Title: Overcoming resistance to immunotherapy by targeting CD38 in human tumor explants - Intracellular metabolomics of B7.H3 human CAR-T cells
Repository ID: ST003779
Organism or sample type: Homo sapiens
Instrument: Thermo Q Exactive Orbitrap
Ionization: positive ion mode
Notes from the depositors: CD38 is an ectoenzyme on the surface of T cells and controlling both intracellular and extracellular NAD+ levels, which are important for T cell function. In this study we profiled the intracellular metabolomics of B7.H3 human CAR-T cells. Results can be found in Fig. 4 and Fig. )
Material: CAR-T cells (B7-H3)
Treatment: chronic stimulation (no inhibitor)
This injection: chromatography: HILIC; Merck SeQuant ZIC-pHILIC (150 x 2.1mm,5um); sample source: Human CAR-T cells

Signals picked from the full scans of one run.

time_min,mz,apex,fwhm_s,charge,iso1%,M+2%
7.17,250.119,2.8e5,43,-,-,-
7.17,156.077,2.6e5,17,-,-,-
7.17,128.082,2.4e5,34,-,-,-
7.17,209.092,2.3e5,20,-,-,-
7.17,123.067,2.3e5,14,-,-,-
7.17,193.109,2.3e5,23,-,-,-
7.19,191.103,1.2e6,10,-,-,-
7.19,165.114,3.6e5,17,-,-,-
7.19,181.061,3.3e5,24,-,-,-
7.19,218.086,2.2e5,10,-,-,-
7.21,358.198,5.4e5,15,-,-,-
7.21,120.101,3.7e5,17,-,-,-
7.21,182.056,3.5e5,8,-,-,-
7.21,223.043,3.2e5,13,-,-,-
7.21,950.714,2.5e5,7,-,-,-
7.21,172.097,2.5e5,19,-,-,-
7.23,234.097,6.6e5,42,-,-,-
7.23,198.043,5.9e5,13,-,-,-
7.23,156.102,5.1e5,20,-,-,-
7.23,128.034,4.7e5,13,-,-,-
7.23,146.062,3.6e5,17,-,-,-
7.25,85.029,1.6e6,15,-,-,-
7.25,183.077,1.1e6,28,-,-,-
7.25,146.081,9.9e5,12,-,-,-
7.25,224.040,9.7e5,16,-,-,-
7.25,122.079,5.9e5,5,-,-,-
7.25,72.045,3.6e5,15,-,-,-
7.25,177.066,3.4e5,20,-,-,-
7.25,133.061,3.3e5,10,-,-,-
7.25,99.055,2.6e5,89,-,-,-
7.25,308.124,2.2e5,12,-,-,-
7.27,122.079,1.0e6,14,-,-,-
7.27,101.071,6.4e5,10,-,-,-
7.27,154.098,6.1e5,29,-,-,-
7.27,220.129,4.6e5,8,-,-,-
7.27,138.076,2.3e5,7,-,-,-
7.27,226.083,2.3e5,28,-,-,-
7.29,116.066,1.3e6,6,-,-,-
7.29,248.124,2.8e5,24,-,-,-
7.29,288.119,2.3e5,17,-,-,-
7.31,90.055,1.5e6,16,-,-,-
7.31,116.104,6.4e5,15,-,-,-
7.31,157.097,5.7e5,19,-,-,-
7.31,327.159,5.2e5,13,-,-,-
7.31,74.072,3.7e5,13,-,-,-
7.31,116.064,3.5e5,15,-,-,-
7.31,245.125,2.9e5,14,-,-,-
7.31,120.031,2.2e5,8,-,-,-
7.33,116.066,1.5e6,8,-,-,-
7.33,122.120,7.3e5,15,-,-,-
7.33,120.073,2.9e5,14,-,-,-
7.33,163.098,2.7e5,34,-,-,-
7.33,122.099,2.4e5,8,-,-,-
7.35,116.038,5.4e5,12,-,-,-
7.35,122.075,2.9e5,14,-,-,-
7.35,116.057,2.4e5,12,-,-,-
7.37,121.088,1.8e6,14,1,14,17
7.37,117.068,8.2e5,16,-,-,-
7.37,204.106,7.4e5,8,-,-,-
7.37,163.111,5.6e5,15,-,-,-
7.37,203.139,5.6e5,9,-,-,-
7.37,257.149,2.8e5,43,-,-,-
7.37,174.998,2.4e5,12,-,-,-
7.39,158.093,1.5e6,19,-,-,-
7.39,333.173,4.6e5,15,-,-,-
7.43,116.074,1.7e6,13,-,-,-
7.43,381.137,5.4e5,9,-,-,-
7.43,145.098,3.6e5,10,-,-,-
7.45,241.155,9.7e5,21,-,-,-
7.45,378.154,3.6e5,10,-,-,-
7.45,122.096,3.2e5,10,-,-,-
7.45,253.046,2.5e5,17,-,-,-
7.46,122.050,4.0e5,16,-,-,-
7.46,208.075,3.0e5,16,-,-,-
7.48,372.140,3.2e5,12,-,-,-
7.48,193.061,2.2e5,39,-,-,-
7.50,279.059,2.0e6,31,1,15,-
7.50,211.072,1.3e6,16,1,19,-
7.50,269.074,9.7e5,13,-,-,-
7.50,189.124,5.0e5,15,-,-,-
7.50,324.093,2.3e5,10,-,-,-
7.50,295.033,2.2e5,29,-,-,-
7.52,322.104,1.5e6,16,1,17,-
7.52,378.140,1.3e6,10,1,24,-
7.52,184.061,1.3e6,21,1,12,-
7.52,384.154,1.3e6,12,-,-,-
7.52,202.071,1.2e6,15,-,-,-
7.52,246.069,1.0e6,19,-,-,-
7.52,258.080,5.4e5,14,-,-,-
7.52,382.135,5.2e5,27,1,28,-
7.52,307.040,3.3e5,16,-,-,-
7.52,256.067,3.2e5,8,-,-,-
7.52,200.165,3.1e5,35,-,-,-
7.54,278.077,1.0e6,19,1,18,-
7.54,150.103,8.6e5,15,-,-,-
7.54,203.067,5.9e5,12,-,-,-
7.54,113.035,3.2e5,33,-,-,-
7.54,125.108,2.8e5,81,-,-,-
7.56,194.093,4.8e5,24,-,-,-
7.56,349.039,3.1e5,20,-,-,-
7.58,454.178,1.4e6,14,-,-,-
7.58,123.079,1.1e6,16,-,-,-
7.58,167.106,6.1e5,17,-,-,-
7.58,289.073,6.0e5,20,-,-,-
7.58,366.054,4.6e5,21,-,-,-
7.58,226.045,2.6e5,13,-,-,-
7.58,233.135,2.5e5,14,-,-,-
7.58,138.103,2.5e5,22,-,-,-
7.58,389.032,2.5e5,27,-,-,-
7.58,218.212,2.4e5,105,-,-,-
7.58,121.065,2.4e5,7,-,-,-
7.58,164.082,2.4e5,65,-,-,-
7.58,243.098,2.2e5,79,-,-,-
7.60,119.049,1.6e6,14,-,-,-
7.60,148.087,1.3e6,15,-,-,-
7.60,367.050,1.3e6,23,1,22,-
7.60,173.082,1.0e6,12,-,-,-
7.60,444.151,6.4e5,12,-,-,-
7.60,366.140,5.2e5,20,-,-,-
7.60,171.096,3.7e5,30,-,-,-
7.60,153.090,3.7e5,10,-,-,-
7.60,155.071,2.8e5,14,-,-,-
7.60,149.095,2.4e5,14,-,-,-
7.62,147.044,1.7e6,12,-,-,-
7.62,229.155,9.1e5,16,-,-,-
7.62,236.073,6.2e5,10,-,-,-
7.62,129.092,5.7e5,16,-,-,-
7.62,197.045,4.9e5,17,-,-,-
7.62,227.055,4.4e5,22,-,-,-
7.62,167.101,3.3e5,14,-,-,-
7.64,144.096,9.1e5,16,-,-,-
7.64,118.065,6.7e5,59,-,-,-
7.64,122.072,6.2e5,21,-,-,-
7.64,150.076,5.3e5,20,-,-,-
7.64,269.125,3.4e5,34,-,-,-
7.64,301.053,3.0e5,28,-,-,-
7.64,301.032,2.6e5,27,-,-,-
7.64,455.181,2.5e5,12,-,-,-
7.66,192.118,4.6e5,10,-,-,-
7.66,194.113,3.8e5,13,-,-,-
7.66,261.061,3.8e5,26,-,-,-
7.68,128.071,5.0e5,16,-,-,-
7.68,206.090,4.4e5,19,-,-,-
7.68,187.144,4.3e5,58,-,-,-
7.68,124.048,2.2e5,13,-,-,-
7.70,146.081,1.2e6,15,-,-,-
7.70,153.066,7.3e5,17,-,-,-
7.70,142.134,3.8e5,74,-,-,-
7.72,155.082,1.4e6,27,-,-,-
7.72,121.065,2.7e5,9,-,-,-
7.72,430.241,2.3e5,12,-,-,-
7.74,575.131,5.8e5,21,-,-,-
7.75,137.071,2.0e6,20,-,-,-
7.75,381.137,1.1e6,10,-,-,-
7.75,319.064,4.2e5,26,-,-,-
7.75,287.135,3.7e5,24,-,-,-
7.77,124.087,1.9e6,13,1,8,-
7.77,146.981,1.0e6,204,-,-,-
7.77,194.118,9.6e5,107,-,-,-
7.77,201.051,7.3e5,13,-,-,-
7.77,230.086,4.4e5,38,-,-,-
7.77,162.104,3.5e5,13,-,-,-
7.77,212.085,2.6e5,43,-,-,-
7.79,200.103,4.9e5,26,-,-,-
7.81,239.067,6.1e5,21,-,-,-
7.81,200.056,5.2e5,80,-,-,-
7.81,112.112,3.6e5,103,-,-,-
7.81,156.139,2.6e5,89,-,-,-
7.81,136.062,2.4e5,84,-,-,-
7.81,162.122,2.3e5,12,-,-,-
7.83,168.077,1.2e6,19,-,-,-
7.83,168.069,9.6e5,84,-,-,-
7.83,220.082,6.3e5,70,-,-,-
7.83,308.088,3.8e5,22,-,-,-
7.83,148.043,2.5e5,12,-,-,-
7.83,299.086,2.3e5,19,-,-,-
7.85,154.057,4.4e5,13,-,-,-
7.85,279.159,3.5e5,71,-,-,-
7.85,163.110,3.1e5,12,-,-,-
7.85,161.092,2.4e5,17,-,-,-
7.87,233.113,1.2e6,29,-,-,-
7.87,257.027,7.5e5,15,-,-,-
7.87,246.061,3.6e5,20,-,-,-
7.87,153.114,3.2e5,19,-,-,-
7.87,340.114,3.1e5,50,-,-,-
7.87,390.104,3.0e5,35,-,-,-
7.87,197.975,2.5e5,37,-,-,-
7.87,285.071,2.2e5,34,-,-,-
7.89,124.087,1.6e6,49,-,-,-
7.89,152.048,7.9e5,183,-,-,-
7.89,86.060,6.7e5,60,-,-,-
7.89,191.103,5.5e5,21,-,-,-
7.91,160.134,1.8e6,14,1,10,-
7.91,141.066,1.4e6,38,-,-,-
7.91,244.093,8.6e5,29,-,-,-
7.91,209.060,3.2e5,13,-,-,-
7.97,170.129,2.0e6,41,1,9,-
7.97,199.072,7.6e5,21,-,-,-
7.97,230.066,6.5e5,34,-,-,-
7.97,192.087,5.3e5,17,-,-,-
7.97,212.087,2.6e5,19,-,-,-
7.97,111.092,2.6e5,30,-,-,-
7.99,344.135,2.0e6,19,1,17,-
7.99,169.061,1.0e6,16,-,-,-
7.99,326.124,5.5e5,17,-,-,-
7.99,277.089,3.7e5,14,-,-,-
8.05,203.053,6.0e5,15,-,-,-
8.05,261.121,5.8e5,47,-,-,-
8.08,173.056,1.8e6,14,-,-,-
8.08,292.114,8.7e5,13,-,-,-
8.08,133.106,7.2e5,51,-,-,-
8.08,211.012,6.9e5,13,-,-,-
8.08,273.120,4.7e5,35,-,-,-
8.08,206.103,4.3e5,13,-,-,-
8.08,285.120,4.3e5,13,-,-,-
8.08,207.098,3.6e5,14,-,-,-
8.08,379.122,3.5e5,12,-,-,-
8.08,236.064,3.1e5,12,-,-,-
8.08,304.151,2.8e5,14,-,-,-
8.08,226.083,2.7e5,21,-,-,-
8.08,216.098,2.4e5,42,-,-,-
8.08,289.103,2.4e5,66,-,-,-
8.08,260.124,2.3e5,29,-,-,-
8.10,250.092,1.7e6,72,1,13,-
8.10,276.119,1.1e6,13,-,-,-
8.10,274.140,8.0e5,13,-,-,-
8.10,328.124,7.2e5,12,-,-,-
8.10,123.041,7.0e5,73,-,-,-
8.10,248.124,6.9e5,43,-,-,-
8.10,218.114,3.4e5,21,-,-,-
8.10,297.120,2.2e5,26,-,-,-
8.12,377.120,3.3e5,16,-,-,-
8.12,139.018,2.8e5,80,-,-,-
8.12,337.115,2.4e5,21,-,-,-
8.12,273.109,2.2e5,42,-,-,-
8.14,358.125,1.1e6,35,-,-,-
8.14,123.055,4.9e5,73,-,-,-
8.14,190.051,4.0e5,47,-,-,-
8.14,240.108,3.9e5,9,-,-,-
8.14,346.125,3.0e5,14,-,-,-
8.14,351.083,2.9e5,23,-,-,-
8.14,290.269,2.8e5,128,-,-,-
8.14,169.098,2.6e5,28,-,-,-
8.14,327.130,2.4e5,48,-,-,-
8.16,329.062,1.4e6,10,1,16,-
8.16,148.097,6.4e5,21,-,-,-
8.16,212.104,5.5e5,28,-,-,-
8.16,351.044,4.8e5,10,-,-,-
8.16,230.027,3.9e5,23,-,-,-
8.16,130.087,2.6e5,22,-,-,-
8.20,274.116,2.7e5,13,-,-,-
8.22,275.101,2.9e5,14,-,-,-
8.22,319.114,2.8e5,23,-,-,-
8.22,950.710,2.4e5,15,-,-,-
8.24,295.114,5.0e5,50,-,-,-
8.24,318.130,3.6e5,15,-,-,-
8.24,235.081,3.3e5,48,-,-,-
8.24,379.099,2.4e5,19,-,-,-
8.26,106.086,1.8e6,20,-,-,-
8.26,159.077,4.5e5,24,-,-,-
8.26,214.033,4.0e5,48,-,-,-
8.26,296.086,2.7e5,19,-,-,-
8.28,222.097,7.1e5,20,-,-,-
8.28,237.108,3.5e5,21,-,-,-
8.28,950.934,3.2e5,7,-,-,-
8.28,115.076,3.0e5,58,-,-,-
8.28,197.056,2.2e5,28,-,-,-
8.30,250.051,6.0e5,48,-,-,-
8.32,236.014,2.1e6,44,1,7,-
8.32,158.093,5.3e5,21,-,-,-
8.32,277.041,2.5e5,44,-,-,-
8.32,254.114,2.5e5,28,-,-,-
8.34,271.093,1.1e6,19,-,-,-
8.34,158.056,8.5e5,14,-,-,-
8.34,251.988,4.0e5,44,-,-,-
8.34,164.067,3.7e5,54,-,-,-
8.34,153.103,3.3e5,16,-,-,-
8.34,213.124,3.0e5,48,-,-,-
8.34,449.040,2.6e5,24,-,-,-
8.36,115.095,2.8e5,51,-,-,-
8.38,198.089,1.3e6,10,-,-,-
8.38,328.106,8.2e5,10,-,-,-
8.38,376.135,8.1e5,15,-,-,-
8.38,419.164,7.6e5,10,-,-,-
8.38,309.042,3.9e5,16,-,-,-
8.38,296.073,2.2e5,27,-,-,-
8.41,249.108,2.0e6,16,1,8,-
8.41,269.077,5.3e5,24,-,-,-
8.41,179.082,4.0e5,15,-,-,-
8.41,186.088,2.6e5,13,-,-,-
8.43,245.077,1.3e6,17,1,11,-
8.43,286.104,8.7e5,21,-,-,-
8.43,259.093,4.9e5,43,-,-,-
8.43,146.165,4.0e5,55,-,-,-
8.43,376.086,3.8e5,20,-,-,-
8.43,259.140,3.3e5,9,-,-,-
8.43,250.086,2.3e5,8,-,-,-
8.43,229.200,2.2e5,64,-,-,-
8.45,247.129,8.0e5,9,-,-,-
8.45,202.083,6.1e5,10,-,-,-
8.45,229.119,5.3e5,50,-,-,-
8.45,188.036,5.2e5,8,-,-,-
8.45,178.123,4.5e5,66,-,-,-
8.45,211.108,4.1e5,15,-,-,-
8.45,204.087,3.8e5,53,-,-,-
8.45,197.093,3.2e5,15,-,-,-
8.45,228.135,2.8e5,10,-,-,-
8.45,173.067,2.5e5,9,-,-,-
8.45,183.099,2.4e5,8,-,-,-
8.47,174.063,1.6e6,8,-,-,-
8.47,171.064,1.4e6,9,-,-,-
8.47,176.092,1.2e6,34,-,-,-
8.47,247.140,1.2e6,10,-,-,-
8.47,194.049,6.1e5,9,-,-,-
8.47,314.085,5.9e5,12,-,-,-
8.47,196.061,3.9e5,16,-,-,-
8.47,107.066,3.4e5,7,-,-,-
8.47,231.061,3.3e5,8,-,-,-
8.47,276.196,3.3e5,17,-,-,-
8.47,77.027,3.3e5,8,-,-,-
8.47,171.070,3.2e5,7,-,-,-
8.47,78.037,2.7e5,7,-,-,-
8.47,267.109,2.7e5,17,-,-,-
8.47,277.180,2.3e5,38,-,-,-
8.49,229.130,6.9e5,21,-,-,-
8.49,235.093,4.8e5,10,-,-,-
8.49,213.095,3.0e5,37,-,-,-
8.49,192.077,2.8e5,10,-,-,-
8.49,301.067,2.5e5,13,-,-,-
8.49,238.071,2.2e5,14,-,-,-
8.51,205.069,1.8e6,15,-,-,-
8.51,274.092,1.3e6,13,1,14,-
8.51,225.048,8.3e5,12,-,-,-
8.51,256.082,2.8e5,27,-,-,-
8.53,195.062,2.8e5,23,-,-,-
8.55,163.072,1.1e6,10,-,-,-
8.55,304.087,4.4e5,7,-,-,-
8.55,261.061,4.0e5,21,-,-,-
8.55,313.984,3.0e5,8,-,-,-
8.55,279.059,2.5e5,13,-,-,-
8.55,154.087,2.2e5,27,-,-,-
8.57,328.078,1.7e6,9,1,10,7
8.57,257.077,1.7e6,25,1,10,-
8.57,296.098,9.6e5,15,-,-,-
8.57,354.103,7.1e5,17,-,-,-
8.57,306.044,6.6e5,7,-,-,-
8.57,229.063,6.5e5,8,-,-,-
8.57,269.061,6.1e5,9,-,-,-
8.57,248.077,5.4e5,47,-,-,-
8.57,303.082,4.2e5,16,-,-,-
8.57,212.086,3.7e5,32,-,-,-
8.57,183.087,3.1e5,10,-,-,-
8.57,385.018,3.1e5,7,-,-,-
8.57,235.030,2.7e5,15,-,-,-
8.57,204.064,2.6e5,9,-,-,-
8.59,139.050,7.3e5,13,-,-,-
8.59,121.040,4.9e5,10,-,-,-
8.59,348.056,3.0e5,9,-,-,-
8.59,284.061,2.9e5,7,-,-,-
8.59,177.088,2.3e5,14,-,-,-
8.59,151.050,2.2e5,17,-,-,-
8.61,302.071,2.1e6,23,-,-,-
8.61,247.058,1.1e6,10,-,-,-
8.61,169.061,7.2e5,18,-,-,-
8.61,321.093,7.1e5,30,-,-,-
8.61,160.061,4.4e5,14,-,-,-
8.61,293.098,4.0e5,21,-,-,-
8.61,142.050,3.9e5,23,-,-,-
8.61,80.948,3.5e5,20,-,-,-
8.61,149.035,2.6e5,7,-,-,-
8.61,109.040,2.2e5,10,-,-,-
8.63,174.040,1.8e6,24,-,-,-
8.63,166.071,1.3e6,59,-,-,-
8.63,289.055,7.0e5,16,-,-,-
8.63,301.075,5.2e5,21,-,-,-
8.63,129.066,4.8e5,23,-,-,-
8.63,236.077,4.3e5,15,-,-,-
8.63,287.059,4.1e5,16,-,-,-
8.63,346.088,3.1e5,12,-,-,-
8.63,88.039,2.6e5,9,-,-,-
8.63,208.046,2.4e5,29,-,-,-
8.65,336.022,1.6e6,13,1,9,-
8.65,307.066,1.5e6,17,-,-,-
8.65,162.076,1.5e6,20,-,-,-
8.65,288.056,1.4e6,10,-,-,-
8.65,257.049,1.3e6,12,-,-,-
8.65,333.093,8.0e5,14,-,-,-
8.65,278.087,7.3e5,20,-,-,-
8.65,134.081,6.5e5,9,-,-,-
8.65,228.098,4.8e5,17,-,-,-
8.65,263.000,4.2e5,10,-,-,-
8.65,227.067,4.1e5,61,-,-,-
8.65,366.033,3.6e5,13,-,-,-
8.65,335.026,3.6e5,14,-,-,-
8.65,718.023,2.9e5,29,-,-,-
8.65,446.094,2.5e5,9,-,-,-
8.65,255.061,2.4e5,14,-,-,-
8.65,160.024,2.4e5,24,-,-,-
8.66,402.068,8.4e5,9,-,-,-
8.66,401.072,4.2e5,9,-,-,-
